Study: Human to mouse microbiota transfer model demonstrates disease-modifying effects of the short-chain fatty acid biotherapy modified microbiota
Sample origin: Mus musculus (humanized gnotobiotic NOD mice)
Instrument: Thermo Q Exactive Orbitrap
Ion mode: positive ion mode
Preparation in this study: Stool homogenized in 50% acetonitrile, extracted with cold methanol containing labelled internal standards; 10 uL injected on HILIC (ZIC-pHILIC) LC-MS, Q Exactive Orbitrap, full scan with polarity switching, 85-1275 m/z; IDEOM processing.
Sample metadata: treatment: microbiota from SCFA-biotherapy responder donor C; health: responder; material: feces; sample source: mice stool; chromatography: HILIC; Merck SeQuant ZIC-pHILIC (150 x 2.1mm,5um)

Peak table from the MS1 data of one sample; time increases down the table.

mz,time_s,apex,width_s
447.2092,927,1.8e6,22
205.0825,927,1.8e6,26
199.1013,927,1.5e6,34
127.0393,927,1.3e6,23
419.2128,927,1.3e6,14
122.0814,927,1.2e6,14
522.2043,927,1.1e6,15
212.1217,928,3.0e6,15
351.1764,928,2.9e6,101
296.1607,928,2.0e6,30
218.0675,928,1.2e6,14
352.1606,928,1.0e6,19
345.1653,929,5.9e6,15
238.0456,929,4.4e6,14
260.0540,929,2.1e6,15
227.1143,929,1.2e6,15
163.0605,930,4.7e6,20
198.0528,930,3.3e6,14
130.1593,930,2.4e6,46
263.1242,930,1.6e6,18
254.0194,931,2.8e6,14
277.1401,931,2.4e6,27
111.0442,931,1.8e6,26
110.0602,931,1.8e6,25
221.0250,931,1.3e6,14
270.1453,931,1.3e6,17
245.0773,931,1.1e6,20
431.1199,931,1.0e6,10
129.0549,932,4.2e6,23
224.0671,932,1.6e6,17
318.1668,932,1.4e6,16
245.1501,932,1.2e6,13
320.0979,932,1.1e6,28
346.1696,932,1.0e6,16
403.1348,933,4.3e6,31
460.2314,933,1.1e6,12
422.1064,933,1.1e6,20
406.2195,933,1.6e6,18
162.0875,933,1.4e6,13
333.1782,933,1.3e6,24
274.0922,934,2.2e6,16
146.1016,934,1.3e6,11
186.0749,934,1.3e6,23
337.1610,935,5.5e6,20
205.1189,935,2.8e6,20
327.1548,935,1.2e6,29
288.1389,935,1.1e6,16
285.1444,936,2.5e6,14
452.2152,936,1.9e6,17
283.1409,936,1.7e6,16
272.1604,936,1.3e6,18
257.1251,936,1.1e6,12
252.1084,937,2.8e6,18
497.3034,937,2.6e6,68
299.1604,937,1.4e6,14
198.0405,937,1.2e6,16
342.1402,937,1.1e6,38
336.1405,938,3.7e6,15
168.0788,938,3.0e6,53
288.1197,938,2.8e6,17
184.0280,938,2.3e6,13
310.1140,938,1.7e6,17
899.3024,938,1.3e6,6
319.1495,939,2.2e6,18
264.6193,939,2.0e6,17
330.2027,939,1.2e6,11
446.1934,939,1.1e6,19
316.1873,940,1.4e6,21
304.1510,940,1.4e6,19
421.1456,940,1.3e6,21
343.1869,940,1.1e6,17
150.0765,941,3.0e6,15
348.0709,941,2.4e6,16
195.0294,941,2.0e6,15
281.1228,941,2.0e6,16
276.1644,941,1.8e6,16
434.2206,942,1.4e6,6
331.1623,942,1.2e6,9
231.0982,943,2.3e6,15
899.4435,943,1.1e6,20
375.1173,943,1.1e6,16
360.1767,943,2.5e6,19
241.1190,943,1.8e6,19
246.1090,944,3.2e6,18
445.1934,945,3.0e6,38
342.1664,945,2.2e6,23
324.1295,945,2.0e6,21
117.0549,945,1.7e6,13
290.0877,947,2.2e6,31
212.0676,947,1.0e6,14
389.1186,948,2.2e6,19
269.1864,949,3.2e6,36
398.1331,949,2.2e6,15
367.1141,951,3.7e6,15
244.1661,951,2.5e6,58
160.0802,951,2.2e6,15
323.1454,952,4.0e6,30
242.1254,953,1.9e6,14
127.0687,954,5.2e6,15
198.0855,954,2.7e6,12
400.1489,954,1.7e6,19
296.1612,954,2.1e6,17
344.1577,954,1.7e6,17
321.0660,954,1.6e6,13
225.1239,954,1.6e6,15
113.0711,954,1.5e6,15
114.1028,954,1.5e6,14
312.1581,954,1.4e6,8
339.1553,954,1.3e6,16
209.1403,955,2.4e6,13
330.1188,955,2.2e6,15
324.1922,955,2.2e6,14
246.1567,955,1.9e6,28
365.1060,956,2.0e6,46
429.2464,956,1.3e6,16
899.1583,956,1.2e6,5
370.1735,957,2.9e6,18
298.1038,958,2.9e6,30
361.1551,958,1.6e6,45
358.2103,958,1.4e6,16
325.1489,958,1.3e6,15
261.1565,959,2.2e6,15
509.2624,959,1.0e6,17
302.1547,960,1.6e6,48
110.0572,960,1.1e6,12
218.1504,961,2.3e6,18
266.1868,961,1.3e6,22
267.1344,962,1.6e6,16
329.0978,963,1.1e6,15
492.1933,964,1.8e6,35
376.1817,964,1.4e6,20
253.1189,964,1.1e6,14
335.1588,964,1.0e6,29
319.1623,965,3.9e6,19
234.0437,965,1.7e6,17
472.2088,965,1.5e6,37
192.1389,965,1.2e6,50
310.1766,966,3.2e6,17
427.2450,966,3.0e6,19
271.1288,966,2.0e6,12
260.0770,966,1.4e6,24
283.1410,966,1.1e6,14
375.1762,967,5.4e6,16
307.0963,967,3.3e6,15
314.1833,967,1.2e6,12
233.1502,967,1.8e6,17
270.1010,968,2.7e6,16
192.0332,968,1.1e6,15
307.1504,968,1.1e6,19
270.1455,968,1.1e6,24
257.1503,969,4.6e6,20
242.0665,969,1.2e6,19
261.1449,970,2.9e6,13
351.0694,970,1.1e6,23
291.1549,971,2.5e6,18
221.0773,971,1.9e6,19
269.1367,971,1.7e6,17
171.1497,972,2.1e6,22
407.2295,973,4.6e6,18
220.0822,973,1.8e6,17
304.1874,974,3.5e6,17
345.1067,975,1.1e6,23
343.1622,976,1.4e6,25
271.6420,977,1.1e6,19
197.0985,979,1.5e6,16
285.1567,979,1.5e6,18
511.2930,979,1.3e6,43
326.0495,980,3.4e6,98
264.0720,981,4.2e6,16
302.0279,981,1.5e6,17
271.1409,982,4.1e6,18
267.1344,984,1.8e6,17
261.0490,984,1.2e6,15
262.1403,986,4.5e6,14
317.1463,986,4.0e6,18
421.2449,986,1.6e6,19
355.1016,986,1.2e6,14
246.1274,987,1.1e6,28
262.0499,989,1.3e6,15
378.1876,990,5.7e6,16
94.9298,990,3.7e6,19
404.2149,990,2.7e6,29
278.0877,990,2.1e6,23
329.0982,991,4.4e6,15
185.0563,991,2.0e6,16
282.1937,991,1.3e6,26
377.1552,991,1.2e6,14
277.1511,991,1.2e6,16
148.0972,992,5.5e6,52
326.1714,992,1.2e6,17
531.2679,992,3.0e6,30
325.1608,992,1.5e6,15
312.1556,992,1.1e6,14
292.1031,993,2.5e6,18
301.1168,993,1.6e6,22
253.1187,994,1.5e6,13
335.1008,994,1.2e6,13
296.1974,994,1.0e6,23
305.1466,995,2.0e6,17
94.9297,996,3.7e6,10
